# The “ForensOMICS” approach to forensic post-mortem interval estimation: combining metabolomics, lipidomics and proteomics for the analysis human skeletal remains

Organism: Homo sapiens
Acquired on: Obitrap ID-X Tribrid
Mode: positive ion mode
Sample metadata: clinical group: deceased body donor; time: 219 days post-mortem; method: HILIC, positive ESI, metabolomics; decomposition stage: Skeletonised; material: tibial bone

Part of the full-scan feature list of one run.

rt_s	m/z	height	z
826	124.0865	9.5e4	-
826	108.0440	3.8e4	-
828	130.1586	1.6e5	-
828	615.4526	7.7e4	-
828	659.9807	7.4e4	-
828	747.5312	5.7e4	-
828	516.8197	5.4e4	-
828	646.7771	4.0e4	-
828	645.4637	3.8e4	-
828	623.9518	3.7e4	-
828	548.7757	3.1e4	-
828	726.5208	3.1e4	-
828	423.8545	2.8e4	-
829	126.9897	1.2e5	-
831	432.2792	1.3e5	-
831	520.3310	1.0e5	1
831	615.9546	6.6e4	-
831	480.8490	6.3e4	-
831	748.0327	4.3e4	-
831	527.4010	3.8e4	-
831	418.8185	3.6e4	-
831	126.0585	3.0e4	-
831	660.4823	3.0e4	-
831	584.8072	2.9e4	-
831	563.4012	2.9e4	-
831	125.9915	3.2e4	-
833	306.8709	3.2e4	-
836	608.3830	5.9e4	-
836	505.3885	4.2e4	-
836	535.3985	4.0e4	-
836	284.2057	3.6e4	-
836	288.8604	3.0e4	-
837	124.0865	1.3e5	-
838	610.8060	2.7e4	-
838	118.0858	1.7e5	-
838	386.8632	5.7e4	-
838	173.4613	4.1e4	-
838	529.7886	3.2e4	-
838	508.3236	2.9e4	-
842	748.0326	3.6e4	-
